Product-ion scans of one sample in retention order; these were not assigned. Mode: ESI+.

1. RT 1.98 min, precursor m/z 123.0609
78.042	24
80.057	100
84.965	82
88.030	55
97.014	90
98.018	40
99.000	25
103.999	75
105.074	33
115.971	60
116.935	19
119.049	51
123.059	48

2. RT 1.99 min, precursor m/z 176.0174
78.992	9
79.006	11
84.967	100
88.962	7
90.955	7
97.013	20
100.998	6
102.976	13
116.938	8
120.958	11
125.010	10
129.942	8
135.000	14
138.958	24
139.039	6
142.986	6
144.989	6
152.956	10
156.942	8
156.970	28
158.976	9
170.965	13

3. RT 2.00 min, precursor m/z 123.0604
80.056	47
80.991	37
88.999	24
96.052	76
97.004	26
98.994	17
104.007	61
105.078	27
106.964	28
123.061	100

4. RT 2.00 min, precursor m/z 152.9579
79.004	50
88.959	10
88.999	10
97.013	64
106.005	6
107.006	15
107.026	5
108.965	13
115.006	11
116.936	7
116.981	8
117.941	7
120.051	9
124.019	12
124.996	9
134.946	72
135.119	9
152.958	100

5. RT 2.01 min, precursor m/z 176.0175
78.988	16
79.005	31
79.996	13
84.967	85
90.954	23
95.016	17
97.003	30
97.015	33
104.005	22
119.022	20
120.957	16
125.005	23
134.950	27
136.005	19
152.959	33
156.966	100
157.968	33
158.979	22
163.965	17
168.980	19
170.971	35
172.968	23

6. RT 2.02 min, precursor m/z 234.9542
84.965	9
97.000	4
116.007	4
127.048	4
160.940	4
166.968	4
167.979	5
171.939	4
174.962	5
183.921	8
186.941	10
198.933	9
201.921	4
202.968	5
203.946	7
204.953	11
206.948	4
212.960	4
214.937	7
216.940	23
230.976	4
234.954	100

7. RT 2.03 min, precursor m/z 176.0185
79.004	13
84.966	100
88.960	6
96.993	6
100.997	10
102.977	13
115.020	6
116.982	9
125.006	10
129.060	6
134.947	15
134.979	6
134.999	7
138.950	5
138.969	11
152.958	10
156.968	22
156.977	25
157.969	13
158.975	16
164.983	8
170.969	8

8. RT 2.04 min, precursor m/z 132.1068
83.982	4
84.967	100
85.971	3
85.993	5
86.102	3
86.961	3
87.000	3
90.956	5
94.995	4
96.992	4
102.976	17
104.003	19
105.076	4
105.997	4
106.970	5
115.002	5
115.973	3
120.986	3
124.970	6

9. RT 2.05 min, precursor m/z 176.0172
78.990	12
79.004	20
84.967	100
97.014	17
99.021	8
106.998	22
115.011	17
116.982	9
120.985	11
131.007	8
135.003	10
138.957	21
140.966	10
150.957	10
152.955	15
154.858	8
156.943	8
156.965	43
157.969	8
158.968	18
166.964	10
170.974	10

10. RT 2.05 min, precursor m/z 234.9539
82.981	5
101.992	4
115.011	4
123.991	4
152.931	4
167.931	5
168.950	4
178.924	5
178.958	5
184.954	6
184.995	4
185.900	4
186.939	12
198.930	5
200.953	4
203.940	6
204.947	12
205.951	7
210.962	4
211.961	4
216.935	4
234.953	100

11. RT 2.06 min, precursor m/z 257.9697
84.967	20
96.999	14
104.001	15
124.981	16
129.103	16
130.992	13
133.982	60
140.985	22
142.991	56
143.985	31
169.023	17
173.965	15
183.016	12
183.040	15
198.017	15
214.934	17
219.948	15
234.952	100
248.948	27
252.956	30
253.963	13
255.970	17

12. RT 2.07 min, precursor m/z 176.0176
84.966	100
88.959	46
89.944	12
97.006	35
98.980	12
106.998	12
112.970	15
116.990	18
134.947	12
135.003	30
138.955	15
138.977	29
149.989	12
151.969	12
156.947	21
156.973	61
157.952	17
157.977	12
158.972	24
170.963	46
172.978	21
173.989	12

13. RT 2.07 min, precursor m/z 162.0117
79.004	16
84.022	13
84.967	37
94.998	20
96.091	10
97.002	22
99.003	10
102.976	14
104.000	29
106.968	11
107.088	9
115.972	17
121.990	10
124.978	22
133.984	95
134.946	13
137.965	10
142.990	100
143.988	11
152.950	10
154.966	10
157.048	13

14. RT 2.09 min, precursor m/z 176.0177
79.004	51
84.968	100
88.960	21
95.016	14
97.014	41
100.997	26
101.032	17
107.000	16
120.928	14
120.961	24
124.985	17
125.010	27
131.006	16
135.980	16
138.964	59
144.986	14
152.957	19
156.966	94
157.964	16
158.973	25
164.986	16
171.971	14

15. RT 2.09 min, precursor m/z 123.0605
80.057	100
84.964	15
95.056	13
96.047	16
104.003	17
113.008	14
114.991	11
115.014	13
116.936	20
123.061	51

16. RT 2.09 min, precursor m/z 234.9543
91.064	11
95.094	10
116.992	13
129.106	9
133.956	9
133.987	13
146.964	11
149.910	9
169.937	13
170.924	9
173.031	9
174.984	13
178.115	10
183.918	10
184.951	10
186.938	16
192.965	9
197.974	10
198.935	11
202.955	12
216.947	19
234.953	100

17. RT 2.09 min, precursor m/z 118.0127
74.962	6
76.987	14
81.954	5
84.966	6
85.990	23
94.996	24
97.000	5
97.015	9
103.978	8
104.003	100
105.001	9

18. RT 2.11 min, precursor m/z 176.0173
79.006	14
84.967	100
88.956	21
92.959	13
97.013	20
102.007	18
102.974	30
115.976	14
122.974	13
125.009	47
125.996	26
134.949	23
135.004	15
135.981	14
136.986	16
144.988	14
152.956	30
156.965	84
158.972	27
167.009	14
170.857	16
170.966	17

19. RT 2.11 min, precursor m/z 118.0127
76.985	6
78.991	10
94.997	42
97.000	9
97.074	3
100.952	4
104.003	100

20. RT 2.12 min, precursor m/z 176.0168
74.939	18
79.004	18
84.965	68
88.966	22
92.908	27
97.008	27
102.976	18
113.019	21
118.944	22
125.008	37
126.997	28
131.011	22
138.962	31
142.074	23
144.004	20
152.963	31
156.949	34
156.970	100
157.964	23
158.976	38
170.964	44
172.967	35

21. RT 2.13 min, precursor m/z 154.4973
78.992	10
85.993	5
92.957	7
98.975	5
99.012	7
99.066	5
104.001	32
110.051	5
115.972	6
120.074	7
123.018	5
124.976	12
133.959	5
133.985	42
134.950	11
134.983	6
135.000	6
135.950	13
142.946	7
142.991	100
151.984	7
152.958	14

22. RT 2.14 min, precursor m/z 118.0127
76.032	3
78.952	7
78.993	7
85.993	5
86.994	6
94.997	38
97.004	10
104.002	100
105.005	6
107.940	6
111.010	5
113.013	6
115.014	5

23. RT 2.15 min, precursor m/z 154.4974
86.991	8
95.000	9
96.998	12
97.054	7
104.003	57
115.011	9
116.933	9
117.006	9
124.981	46
125.994	9
127.976	10
130.957	7
133.984	92
134.173	11
134.946	10
136.002	8
136.943	9
141.978	9
142.991	100
146.038	8
152.937	8
152.962	22

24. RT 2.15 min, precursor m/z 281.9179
84.051	10
89.019	16
107.090	9
113.019	10
118.924	11
120.088	12
120.965	10
155.031	10
178.923	13
200.959	9
201.938	12
203.937	20
227.891	39
234.951	24
240.953	12
244.919	9
245.891	16
261.107	10
261.915	9
263.909	100
265.886	9
266.847	22

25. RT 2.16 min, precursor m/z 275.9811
84.054	15
84.966	18
110.080	12
131.006	8
134.950	19
152.958	9
159.068	12
191.005	7
191.043	7
198.938	22
203.941	21
212.908	12
212.941	8
216.945	17
229.945	7
230.936	9
234.920	7
234.955	100
235.955	23
238.919	8
252.962	32
272.938	9

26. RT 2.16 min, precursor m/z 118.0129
76.987	20
85.991	13
94.942	6
94.999	37
97.001	18
103.945	10
104.003	100
104.036	5
113.007	9

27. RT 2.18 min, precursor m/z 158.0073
79.002	23
88.959	5
88.986	6
90.954	25
94.999	7
97.013	42
105.999	5
106.969	6
106.998	21
115.975	11
116.978	10
125.009	25
133.985	66
134.987	6
135.997	5
136.956	5
142.990	100
143.990	20
148.028	6
151.993	9
152.959	13
153.957	5

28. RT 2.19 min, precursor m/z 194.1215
84.088	5
84.970	5
85.090	3
93.052	3
95.056	3
97.012	3
103.065	3
105.049	8
107.055	84
108.058	8
117.022	4
124.978	3
128.989	4
129.029	3
135.048	100
135.079	3
136.051	7
137.049	3
138.955	3
152.908	3
152.954	6
194.122	19

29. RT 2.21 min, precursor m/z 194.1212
79.062	4
80.065	5
84.966	8
87.013	4
89.045	3
95.052	3
102.024	4
102.977	4
104.018	3
107.055	100
108.059	12
113.065	3
125.101	4
133.081	3
134.997	4
135.049	88
136.054	14
147.001	3
150.011	3
161.016	3
174.992	6
194.119	17

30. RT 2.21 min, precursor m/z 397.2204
84.052	65
84.088	100
85.055	9
86.103	87
87.109	20
88.046	8
101.112	10
102.061	20
110.078	35
111.083	8
115.094	8
117.069	11
120.087	11
129.109	24
130.054	14
136.078	9
139.058	8
153.107	10
167.116	9
202.093	9
226.124	9
244.134	11

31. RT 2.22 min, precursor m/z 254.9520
83.069	12
84.086	42
84.966	17
86.099	15
110.076	62
122.048	8
129.082	9
130.077	9
130.113	11
133.092	8
139.056	11
166.060	12
169.939	15
186.912	8
193.951	8
198.931	11
204.952	9
234.954	100
235.956	21
236.946	15
252.946	12
252.970	19

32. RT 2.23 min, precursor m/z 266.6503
83.067	11
84.051	8
84.087	100
84.967	12
85.093	6
86.103	42
105.052	7
110.079	16
115.060	20
120.086	11
127.089	7
129.108	10
130.071	40
130.091	16
132.087	21
136.086	7
142.073	7
144.085	10
159.095	23
170.063	12
171.066	7
234.949	8

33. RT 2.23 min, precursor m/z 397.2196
83.068	9
84.050	39
84.088	100
86.103	49
93.051	7
101.080	7
102.060	17
110.077	47
111.078	8
120.086	23
129.107	30
130.072	7
136.064	9
159.047	7
159.098	8
166.055	8
176.027	8
185.171	8
225.099	7
226.152	7
250.083	8
354.887	7

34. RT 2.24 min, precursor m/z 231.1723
84.051	3
84.087	100
86.103	39
87.104	4
95.067	5
96.086	6
106.059	8
107.055	4
110.078	15
112.096	5
115.093	6
121.048	4
128.112	4
129.107	27
133.023	4
133.984	4
152.146	10
154.131	4
180.993	4
199.108	4
213.144	4
216.978	4

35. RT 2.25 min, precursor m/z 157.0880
79.004	100
81.078	22
82.042	18
88.960	13
88.988	21
93.025	14
95.014	12
97.014	69
98.104	14
103.062	14
104.000	15
107.003	18
112.086	17
112.121	16
113.967	13
114.064	14
125.009	35
133.984	56
134.988	14
142.989	88
143.013	13
157.084	22

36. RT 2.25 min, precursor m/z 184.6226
83.067	24
84.965	7
85.091	3
93.050	13
94.044	3
95.068	5
96.069	5
100.074	3
104.004	3
107.061	4
107.955	3
109.069	5
110.077	100
111.077	4
133.986	6
136.958	4
139.072	4
142.991	15
144.981	3
164.125	7
174.974	7
178.141	3

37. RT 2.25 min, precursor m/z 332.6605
81.051	8
83.067	12
84.052	33
84.088	58
86.103	43
91.062	30
94.048	8
95.064	7
102.065	8
110.077	100
119.054	11
120.087	55
129.107	18
135.072	16
136.081	71
137.084	8
156.080	44
175.091	8
237.126	21
253.137	8
255.133	7
332.659	12

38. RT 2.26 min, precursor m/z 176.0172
75.035	32
79.008	51
80.056	36
83.070	74
84.051	61
88.961	36
91.059	36
95.006	49
95.068	53
97.009	100
102.028	38
111.108	36
116.003	39
131.052	32
138.956	65
140.003	45
146.074	38
156.978	42
158.972	47
164.986	35
172.975	39
173.009	38

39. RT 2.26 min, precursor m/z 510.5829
84.051	49
84.087	39
86.103	40
91.061	16
93.054	8
101.076	10
102.061	21
110.077	100
115.091	8
122.076	14
129.072	8
129.108	25
132.086	6
136.082	40
137.085	6
167.092	8
173.097	9
178.066	6
195.091	14
252.107	12
422.211	6
488.282	13

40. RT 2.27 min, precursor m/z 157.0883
79.004	81
82.066	13
92.956	12
97.015	100
102.960	13
106.998	40
113.066	13
115.021	17
116.980	14
117.986	11
124.976	11
125.010	39
125.041	11
126.971	14
128.100	13
133.024	10
133.986	42
140.008	12
141.059	23
142.990	44
154.947	13
157.089	51

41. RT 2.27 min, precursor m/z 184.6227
79.062	10
82.057	10
83.067	45
84.087	10
84.968	27
86.105	10
93.053	10
95.064	10
97.008	7
98.001	7
110.077	100
116.981	8
117.982	7
121.046	7
133.984	13
138.969	8
142.022	6
142.991	41
143.996	10
154.037	6
170.968	9
174.990	18

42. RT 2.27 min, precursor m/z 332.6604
84.053	11
84.089	18
86.104	26
91.060	25
95.065	8
103.061	12
107.055	11
110.078	100
111.080	12
119.054	28
120.086	54
121.089	8
129.106	11
136.081	56
156.083	44
157.085	9
174.098	12
192.102	10
235.122	15
237.126	19
253.136	18
265.119	8

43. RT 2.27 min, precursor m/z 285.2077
84.051	15
84.086	90
86.103	100
87.062	17
93.052	15
101.113	18
103.063	17
110.077	61
111.068	15
121.089	19
129.109	26
130.093	16
138.106	15
139.101	13
156.080	16
175.122	17
225.174	15
227.891	15
244.171	56
249.106	20
253.031	14
283.237	13

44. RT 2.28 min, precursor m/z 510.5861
84.052	55
84.087	49
86.103	87
87.061	8
91.062	14
98.065	7
101.079	6
102.061	18
110.077	100
111.079	8
112.091	12
115.092	10
120.088	23
122.076	8
129.108	25
130.091	8
136.080	34
155.090	6
167.097	10
173.097	10
175.122	8
201.118	7

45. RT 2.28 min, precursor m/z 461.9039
83.068	19
84.052	28
84.088	100
85.092	12
86.103	50
88.045	17
91.060	6
98.025	6
110.077	88
113.076	6
120.070	6
120.087	30
127.094	10
129.108	37
143.048	6
167.096	6
187.111	14
207.096	8
244.168	10
252.112	6
301.195	7
456.559	6

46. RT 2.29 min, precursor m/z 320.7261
84.052	11
84.087	64
86.103	100
87.107	11
98.066	12
103.060	22
110.076	27
115.094	16
120.086	75
129.110	27
130.072	14
130.091	23
146.065	15
147.117	11
166.087	14
169.013	14
185.167	17
224.099	12
230.938	12
244.169	17
266.976	11
319.133	45

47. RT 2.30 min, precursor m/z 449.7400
84.051	26
84.088	42
86.103	40
87.063	5
91.059	4
102.061	8
103.061	8
104.061	4
110.077	15
115.095	4
116.076	5
120.086	100
121.089	7
127.092	4
129.107	20
130.068	5
136.080	9
175.077	5
183.156	4
187.113	5
201.124	4
446.261	4

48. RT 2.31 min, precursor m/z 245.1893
84.088	25
85.035	73
85.072	10
86.103	100
91.059	9
93.078	8
95.067	11
105.049	8
107.084	11
119.060	10
121.108	9
128.015	11
128.060	15
130.088	9
144.106	12
163.016	9
167.121	9
168.055	12
189.068	11
203.059	8
212.094	9
227.100	11

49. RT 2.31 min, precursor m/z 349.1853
84.052	14
84.088	41
86.103	100
87.107	15
91.061	23
93.051	19
102.064	17
110.077	72
120.087	46
130.108	12
136.080	11
178.037	11
191.088	27
201.961	13
204.142	14
213.088	14
234.125	11
235.130	16
240.115	14
253.171	15
347.157	12
349.185	99

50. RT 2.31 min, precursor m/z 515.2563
84.052	19
84.088	78
85.091	8
86.103	100
88.045	9
102.063	11
103.061	10
104.059	16
110.077	18
120.085	88
121.089	9
127.093	9
129.108	40
130.071	12
130.090	8
136.080	11
141.108	8
155.087	9
166.088	8
185.097	10
201.128	19
213.091	9

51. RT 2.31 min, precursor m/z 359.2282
83.068	9
84.050	24
84.086	13
86.103	100
102.060	8
103.044	7
103.061	8
110.077	26
120.086	24
129.104	10
132.089	7
136.081	10
141.106	12
143.995	7
150.066	7
157.115	11
159.098	7
189.063	7
255.118	8
256.146	8
269.928	8
359.224	7

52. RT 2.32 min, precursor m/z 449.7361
79.060	8
81.058	7
83.067	8
84.051	24
84.088	62
86.103	46
88.046	16
91.060	15
95.065	14
102.061	12
103.059	8
110.076	13
113.072	7
120.086	100
121.086	7
129.109	24
130.091	8
132.107	7
136.082	12
201.128	19
289.143	11
303.118	9

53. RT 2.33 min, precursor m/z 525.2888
83.068	4
84.050	11
84.089	14
85.034	3
86.104	35
87.107	3
88.030	3
93.052	4
110.077	14
112.089	3
120.086	14
126.060	5
127.092	4
129.107	13
130.096	4
136.085	4
141.109	3
143.087	3
171.053	3
185.103	3
199.074	4
525.290	100

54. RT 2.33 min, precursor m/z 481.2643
84.052	7
84.087	20
85.091	3
86.103	22
98.066	5
102.061	3
110.076	13
114.073	3
120.086	9
129.107	6
130.068	3
144.086	4
159.096	3
167.103	3
170.065	3
171.046	3
177.113	3
215.115	3
217.086	3
247.098	6
365.189	3
481.263	100

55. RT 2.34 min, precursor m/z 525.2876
82.073	7
83.058	6
84.051	15
84.087	30
86.103	54
87.062	7
102.062	10
110.077	14
112.092	5
120.087	28
127.074	5
129.108	13
130.110	5
155.084	6
179.104	5
183.117	4
184.076	5
226.156	4
267.122	5
277.103	4
285.136	4
525.289	100

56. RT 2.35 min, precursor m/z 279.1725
84.047	12
84.088	23
86.104	43
88.028	49
96.048	15
103.062	51
120.086	100
121.046	19
122.101	14
128.982	17
130.098	25
143.077	13
147.046	16
171.107	11
183.921	17
188.978	14
193.042	19
203.938	15
213.927	17
218.950	16
236.962	16
250.038	15

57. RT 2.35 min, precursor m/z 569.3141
84.052	26
84.088	42
86.103	55
87.062	8
104.058	8
110.078	16
115.096	7
119.055	6
120.086	15
127.094	7
129.070	9
129.109	27
130.076	5
167.083	5
184.078	9
187.112	7
202.052	8
251.156	7
377.162	6
431.717	5
546.269	6
569.313	100

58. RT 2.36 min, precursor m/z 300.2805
84.085	43
85.058	13
86.102	39
95.091	17
109.076	13
120.086	16
124.046	13
127.079	16
140.149	59
167.106	18
171.038	15
179.110	31
186.089	17
209.153	89
212.925	14
231.058	19
235.171	90
261.191	22
263.738	20
264.240	18
275.197	48
300.284	100

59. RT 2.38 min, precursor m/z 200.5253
81.077	62
84.087	23
85.059	24
88.901	22
95.093	60
106.998	28
109.069	22
110.054	19
110.068	19
127.078	20
134.075	36
140.153	48
140.965	33
152.087	20
157.984	25
158.971	35
171.132	65
176.980	100
179.105	20
190.101	27
193.121	20
194.998	24

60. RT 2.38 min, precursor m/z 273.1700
81.072	8
94.088	10
107.982	8
113.046	13
125.064	8
128.987	8
133.024	8
141.030	12
160.017	8
161.038	14
163.024	12
163.122	11
166.980	8
167.099	9
205.082	12
216.935	11
220.029	9
229.074	9
234.954	70
252.967	10
260.120	10
273.169	100

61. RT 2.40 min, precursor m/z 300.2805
81.078	18
83.092	20
84.083	17
90.957	13
110.083	12
110.098	12
111.073	21
140.149	100
141.032	17
161.062	16
167.139	12
169.081	12
187.002	12
190.985	12
209.156	68
219.139	12
230.935	19
235.168	76
251.921	12
259.170	34
263.737	18
300.283	17

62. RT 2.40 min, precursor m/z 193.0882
81.081	23
91.063	58
105.007	25
106.071	33
107.055	32
107.077	55
108.082	28
110.068	23
119.065	26
123.968	19
127.032	18
132.965	21
134.065	100
135.047	87
142.049	19
146.071	23
149.069	19
149.089	34
149.137	20
150.096	94
174.096	47
193.086	43

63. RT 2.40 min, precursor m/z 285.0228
80.057	7
84.965	3
91.060	5
92.056	100
105.052	2
108.050	93
108.097	2
110.064	14
111.086	3
115.037	2
120.069	3
124.993	3
130.022	8
147.035	3
156.017	16
157.018	6
162.101	2
170.976	3
185.086	2
205.054	2
218.886	2
285.023	5

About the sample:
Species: Mus musculus
MS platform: impact
Sample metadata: time: 8 weeks post-infection; material: ear tissue, lesion site or matched center; treatment: uninfected control; extract: organic (dichloromethane:methanol 3:1)
Dataset: Leishmania major ear infection Apr 2017
